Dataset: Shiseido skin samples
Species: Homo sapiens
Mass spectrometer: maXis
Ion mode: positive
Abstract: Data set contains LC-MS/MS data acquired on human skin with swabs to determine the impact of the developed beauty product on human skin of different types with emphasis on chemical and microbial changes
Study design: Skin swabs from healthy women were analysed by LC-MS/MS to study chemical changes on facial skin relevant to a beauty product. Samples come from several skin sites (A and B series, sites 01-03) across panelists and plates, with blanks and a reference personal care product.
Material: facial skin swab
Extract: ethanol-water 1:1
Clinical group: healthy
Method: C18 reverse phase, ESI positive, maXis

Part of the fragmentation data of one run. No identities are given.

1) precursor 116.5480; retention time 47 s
96.0365:202,105.0396:999,
114.0464:659,115.0053:163

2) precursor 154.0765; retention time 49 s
78.0251:24,83.0505:16,
87.0286:15,89.9438:13,
96.0349:30,105.0391:220,
106.9948:14,114.0450:117,
115.0057:30,115.0361:15,
125.0534:45,128.0763:22,
133.0188:35,134.0205:12,
134.0621:109,134.9438:13,
141.0489:30,142.0562:13,
144.0294:35,147.0618:15,
151.0272:64,154.0758:999

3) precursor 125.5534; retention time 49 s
84.9683:361,88.9535:506,
88.9890:210,96.0333:274,
105.0377:999,106.9946:81,
107.9735:274,113.9631:258,
114.0434:741

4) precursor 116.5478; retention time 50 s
96.0332:124,96.9935:104,
105.0371:233,106.0455:73,
114.0453:999,115.0043:91,
115.0275:100

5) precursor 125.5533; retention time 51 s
84.9597:327,88.9538:748,
96.0338:327,105.0361:448,
106.9916:623,107.9716:354,
114.0438:905,115.0068:999,
117.0153:399

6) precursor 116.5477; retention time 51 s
96.0354:195,105.0071:49,
105.0391:999,107.0262:103,
114.0434:744,115.0104:155

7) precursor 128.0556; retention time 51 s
96.0335:200,99.0030:51,
105.0385:384,105.1371:82,
114.0447:999,115.0096:119,
117.0585:24,117.0848:62,
118.0460:69,126.0543:209

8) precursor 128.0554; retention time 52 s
78.0232:92,80.9931:60,
87.0300:84,96.0338:245,
97.0074:53,97.0213:64,
99.0813:54,105.0392:930,
107.0304:88,108.9603:53,
110.0079:49,114.0445:999,
115.0070:232,116.8671:25,
117.0465:210,122.0687:45,
123.0495:140,126.0514:248

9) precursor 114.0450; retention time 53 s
96.0329:371,98.9768:286,
105.0391:264,114.0451:999

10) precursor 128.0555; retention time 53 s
87.0318:195,96.0267:157,
96.9969:102,98.0302:142,
99.0800:151,105.0386:999,
114.0457:526,115.0054:358,
117.0433:164,128.0547:163

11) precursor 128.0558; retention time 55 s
87.0344:35,97.0329:30,
105.0393:424,105.0947:36,
106.0405:50,114.0448:999,
115.0066:151,116.0082:26,
117.0497:109,118.0305:37,
119.0452:36,123.0473:50,
125.0040:29,125.1043:26,
126.0514:29

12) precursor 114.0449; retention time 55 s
83.5166:363,105.0364:519,
114.0459:999

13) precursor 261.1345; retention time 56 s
123.1135:13,125.0525:20,
157.0841:16,173.0470:23,
189.0471:13,197.1319:13,
197.9468:15,199.1020:24,
201.9921:14,207.0563:12,
209.0668:20,219.0520:40,
219.1228:21,232.0590:27,
237.0620:102,238.0640:14,
243.1346:39,243.1814:15,
249.9929:22,254.9621:13,
259.1101:14,261.1309:999

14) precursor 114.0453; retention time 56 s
96.0318:251,105.0395:999,
114.0453:684

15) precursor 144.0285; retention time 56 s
84.9587:250,116.0892:205,
117.0917:218,120.0227:149,
120.9816:541,124.9734:301,
126.9998:216,132.0630:261,
133.9830:490,134.9403:298,
144.0254:999

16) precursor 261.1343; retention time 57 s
126.0894:20,132.1017:41,
157.0807:31,174.0159:32,
182.9802:21,191.0605:23,
192.0408:19,194.9142:32,
197.1169:21,202.9781:22,
209.0686:50,219.0575:43,
220.0542:25,235.7964:20,
236.1096:21,237.0667:121,
237.1139:23,238.0680:92,
239.0652:27,243.1355:121,
249.9452:24,261.1311:999

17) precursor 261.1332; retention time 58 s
132.1064:22,133.0183:49,
163.9610:20,189.0431:21,
191.0591:116,194.9058:20,
197.1260:28,202.1093:23,
209.0714:134,210.9934:30,
212.9205:22,215.0918:20,
219.0535:178,219.9974:20,
220.0713:31,227.0806:27,
237.0630:150,239.9369:32,
243.1353:105,244.1255:27,
245.0817:39,261.1315:999

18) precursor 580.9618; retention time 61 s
315.8837:254,332.8766:439,
368.8834:254,368.9742:211,
384.8492:245,392.8276:394,
410.8467:558,411.8396:292,
428.8542:686,430.8461:349,
435.2128:218,446.8713:661,
447.8696:403,448.8748:297,
457.2602:320,465.8802:216,
497.4647:340,520.7560:230,
562.9394:493,563.9417:299,
564.9661:277,580.9637:999

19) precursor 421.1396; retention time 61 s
173.0529:184,193.0504:330,
197.0696:188,211.0636:409,
223.0366:146,229.0778:212,
241.0316:224,259.0467:683,
270.9774:155,287.0407:737,
287.1306:159,290.0692:205,
290.2390:193,305.0502:999,
307.1433:174,307.3749:157,
314.8406:180,359.8788:248,
375.4231:197,381.0197:239,
402.8949:163,402.9905:148

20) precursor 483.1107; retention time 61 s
191.0568:128,196.9607:107,
275.0153:155,280.9389:120,
321.0186:428,322.0220:111,
332.8655:230,347.0174:190,
365.0855:103,368.8817:105,
371.3585:106,372.8872:107,
390.4786:118,391.1018:999,
392.0940:188,393.1011:312,
429.0506:110,434.9857:159,
436.6702:118,436.9995:123,
437.0963:217,438.0955:121

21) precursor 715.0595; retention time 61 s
332.8568:179,350.8828:178,
352.9703:124,388.9827:116,
392.8341:293,410.8369:131,
428.8565:348,429.8539:110,
446.8653:458,464.8676:295,
465.8713:172,466.9598:212,
468.1006:120,485.9776:158,
511.3371:123,558.4983:122,
562.9388:145,580.9575:999,
581.9603:186,582.9686:172,
583.9437:155,597.5130:119

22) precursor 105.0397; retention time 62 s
105.0015:173,105.0392:999,
105.0705:264

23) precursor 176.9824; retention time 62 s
88.9790:156,101.0597:204,
106.9673:233,125.0009:314,
125.9656:238,126.0432:166,
135.0215:102,136.0245:135,
142.9859:268,157.9626:271,
158.0013:273,158.9661:240,
159.0748:171,176.9789:999

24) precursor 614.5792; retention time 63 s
115.0096:194,154.0749:999,
189.0440:260,250.9220:158,
338.8892:132,374.8544:169,
375.8152:246,398.3421:188,
400.1635:137,411.3236:175,
436.8824:182,450.0532:166,
450.8651:143,453.9456:150,
503.0195:154,547.5277:562,
548.0317:233,549.6753:160,
556.4730:171,556.5393:186,
563.9734:134,565.9557:369

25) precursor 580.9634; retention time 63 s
294.8849:345,303.3440:357,
356.8168:470,368.8759:488,
374.8260:984,392.8319:999,
396.8261:315,402.8630:291,
410.8424:357,412.9318:270,
416.8938:369,428.8613:565,
428.9915:306,446.8625:833,
464.8786:621,471.2407:354,
472.8124:280,484.9682:550,
485.0018:318,485.9675:274,
562.9489:541,580.9651:844

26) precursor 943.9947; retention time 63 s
157.0790:127,420.3257:124,
558.9229:62,674.7852:155,
695.5023:109,704.8480:111,
784.8037:133,789.9960:89,
792.6710:91,940.9753:109,
944.0001:999

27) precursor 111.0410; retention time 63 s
88.0228:341,94.0701:388,
97.0302:999,100.0325:453,
109.0434:733

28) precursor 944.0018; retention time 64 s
205.0897:33,673.7104:77,
684.7101:93,748.8544:105,
834.6602:105,848.4986:73,
943.9906:999

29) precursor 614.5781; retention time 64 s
154.0742:999,171.0331:204,
194.9809:223,250.9140:223,
307.1462:277,391.3501:369,
399.9891:315,419.9385:210,
420.7560:251,429.0572:175,
432.8672:334,435.1501:321,
449.9010:465,465.0612:165,
466.9651:172,496.7647:226,
512.7357:347,520.8565:258,
547.5125:318,548.0276:194,
556.5240:185,584.7952:194

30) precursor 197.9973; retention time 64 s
139.0729:362,161.0609:221,
174.9869:483,175.0683:370,
175.9869:354,176.0188:654,
178.9729:92,181.0727:479,
181.9886:391,182.9705:358,
188.9966:350,193.2123:83,
194.9910:445,197.9990:999

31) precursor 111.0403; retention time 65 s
74.9723:310,92.0260:237,
97.0295:999,109.0363:275

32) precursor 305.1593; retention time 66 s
95.0844:92,113.1451:76,
169.0553:121,192.0661:50,
223.1132:77,245.0505:64,
249.9785:99,251.0727:48,
252.0447:60,257.0846:48,
263.1986:68,265.8963:64,
268.9126:80,276.0662:55,
279.9196:42,283.0379:48,
285.0180:48,285.9530:69,
288.9258:97,292.0855:62,
292.9247:88,305.1591:999

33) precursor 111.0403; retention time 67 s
79.0171:402,87.0022:397,
88.0249:999,97.0290:347,
100.0329:315,101.0310:79,
101.8981:74

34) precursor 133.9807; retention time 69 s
99.0830:178,113.0060:280,
115.9678:295,117.0920:139,
124.9725:492,133.9786:999

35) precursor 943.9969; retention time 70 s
192.8122:10,229.1223:74,
507.5016:40,509.8860:41,
617.5692:83,664.1633:51,
668.6709:19,702.2566:43,
761.1683:49,820.3000:87,
842.6566:37,844.7427:53,
943.9866:999

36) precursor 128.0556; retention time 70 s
87.0287:394,96.0351:295,
99.0040:525,105.0412:999,
114.0451:817,115.0268:39,
118.0021:340

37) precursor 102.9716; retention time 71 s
80.0167:269,84.9581:999,
85.9587:220,88.0237:212,
89.0233:88,102.9710:255

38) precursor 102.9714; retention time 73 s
79.0207:354,84.9621:999,
85.9599:133,91.0243:336,
97.0300:431

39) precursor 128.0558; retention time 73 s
105.0378:274,114.0453:999,
115.0079:169,116.0092:125,
117.0190:128

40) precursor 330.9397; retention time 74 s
161.0876:225,184.1291:222,
224.0072:297,236.8661:208,
259.9003:231,273.8822:361,
276.9112:445,277.9141:170,
278.9044:173,284.0384:245,
294.9230:274,295.9138:396,
303.0899:335,304.0887:208,
304.1786:141,305.9312:243,
311.9153:277,311.9427:205,
312.8576:185,312.9320:999,
313.9321:401,330.9405:251

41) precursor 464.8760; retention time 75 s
223.9292:153,294.8413:149,
296.8438:131,303.0037:124,
314.8534:183,332.8642:109,
339.3663:117,339.8770:179,
349.1858:150,368.8775:130,
376.9969:190,380.8357:127,
385.9563:133,392.8344:204,
411.8482:170,421.5081:164,
428.8519:305,429.8581:164,
431.8565:153,446.8599:482,
449.2507:128,464.8716:999

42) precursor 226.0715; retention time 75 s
174.9595:161,184.9711:493,
207.0553:238,207.9794:256,
208.0627:122,208.9459:299,
226.0700:999

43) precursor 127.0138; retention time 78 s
89.9604:310,99.0031:999,
102.9733:515,105.0384:500,
109.0678:291,114.0486:549,
115.0156:295,115.0291:250,
121.0040:307

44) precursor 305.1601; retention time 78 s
174.0946:95,176.9026:100,
199.1616:72,200.0600:82,
206.0371:56,208.0178:93,
209.0754:93,209.8767:52,
231.8897:78,243.2129:101,
250.9035:81,258.9226:58,
259.0592:58,260.9233:87,
263.0778:60,270.9650:46,
277.0551:63,279.9666:61,
285.0048:47,285.0609:53,
286.9306:59,305.1580:999

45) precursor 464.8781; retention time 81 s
251.9823:225,285.8275:318,
294.8652:242,314.8766:343,
332.8615:766,334.8568:311,
347.8257:257,368.8829:730,
369.8824:213,370.8463:250,
370.8736:250,392.8487:367,
393.1957:238,400.3516:215,
400.9499:267,420.0572:321,
428.8515:441,439.8484:294,
442.8781:255,444.3256:257,
446.8560:754,464.8769:999

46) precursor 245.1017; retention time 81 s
195.9031:75,199.0462:77,
207.9815:50,225.9471:127,
227.0126:61,228.0509:50,
239.9402:107,240.9850:10,
245.0998:999

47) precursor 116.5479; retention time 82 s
88.0502:403,96.0326:441,
113.9964:436,114.0445:999

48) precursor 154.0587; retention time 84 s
106.9951:63,114.0437:52,
118.9414:79,124.9753:103,
125.0102:36,133.9780:61,
136.0929:62,141.0501:55,
145.0082:50,154.0590:999

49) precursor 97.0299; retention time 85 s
78.9958:999

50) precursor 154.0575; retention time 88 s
90.9468:109,107.0131:80,
110.0306:114,121.0056:95,
125.0043:153,131.9735:129,
132.0435:245,139.0585:108,
140.0395:43,154.0577:999

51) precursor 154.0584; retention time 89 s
97.0084:999,116.0034:317,
116.9882:520,118.9417:354,
124.9747:770,125.0045:369,
125.0215:603,132.0463:520,
133.9819:479,134.9615:484,
134.9881:468,136.9570:349,
142.9831:473,143.0130:349

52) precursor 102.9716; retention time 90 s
79.0163:169,84.9618:999,
88.0253:178,97.0285:375,
100.0298:107,102.9710:468

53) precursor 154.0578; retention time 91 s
100.9920:91,106.9915:88,
118.9398:68,119.0386:131,
125.0054:73,125.0214:67,
130.9969:79,131.9790:79,
132.0437:166,141.0456:100,
142.9857:110,154.0562:999

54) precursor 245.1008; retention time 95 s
116.0692:114,175.1160:66,
200.9980:91,201.0481:82,
205.1271:54,243.1140:104,
245.1004:999

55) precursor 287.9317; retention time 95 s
89.0614:556,107.0762:520,
135.0434:189,136.0876:633,
171.1104:591,174.8927:561,
190.9100:225,191.9169:532,
199.1833:443,203.9140:491,
213.9119:473,221.9216:556,
231.9338:514,234.0054:236,
241.0300:438,251.9058:662,
259.0446:414,264.9168:745,
267.9178:644,268.8990:467,
269.9237:426,270.1613:999

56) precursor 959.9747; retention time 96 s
396.2225:327,596.1499:846,
694.6838:250,706.2285:528,
816.9632:759,825.9733:519,
837.6404:730,848.5959:576,
855.9711:548,868.7031:538,
876.6030:346,923.0215:471,
957.9949:999,958.0392:576

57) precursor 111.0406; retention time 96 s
74.9777:318,79.0179:999,
88.0237:801,92.9471:314,
109.0404:540

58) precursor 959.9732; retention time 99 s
543.7753:122,546.7787:126,
668.6684:122,675.9953:64,
727.7675:146,730.2166:115,
831.7078:107,860.6201:140,
864.0146:49,891.4391:54,
909.1033:97,919.6155:247,
925.9350:97,940.9647:161,
959.9653:999

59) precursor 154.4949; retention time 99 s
91.0545:660,100.9911:509,
110.0316:943,113.9649:839,
124.0900:924,124.9741:999,
133.9780:858,136.9529:434,
143.0115:725,145.9845:170

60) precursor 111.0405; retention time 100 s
74.9780:111,79.0171:285,
87.0044:96,88.0235:946,
97.0287:999,97.0534:73,
99.0140:115,100.0306:106,
106.9413:43,111.0400:64

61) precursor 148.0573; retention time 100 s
84.9767:102,87.0495:208,
88.0308:75,95.9707:118,
100.9921:518,102.9703:401,
120.9811:444,121.8745:118,
139.0511:999,139.1327:444,
140.0521:534

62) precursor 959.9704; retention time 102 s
453.9498:170,535.7726:151,
634.1992:80,753.5551:156,
781.7214:358,784.6985:178,
800.6794:154,808.0207:201,
810.9966:191,864.5477:122,
868.2878:154,904.1178:143,
925.6697:101,959.9601:999

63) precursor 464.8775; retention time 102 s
290.8062:266,294.3611:247,
299.8997:272,316.3441:373,
332.8640:601,333.8643:274,
350.8792:288,359.8766:434,
362.1173:247,370.8853:299,
373.3027:244,386.8950:456,
392.8282:420,393.8253:305,
410.8375:381,428.8503:667,
429.8620:266,430.8633:269,
446.8635:697,447.8650:384,
448.8711:387,464.8719:999
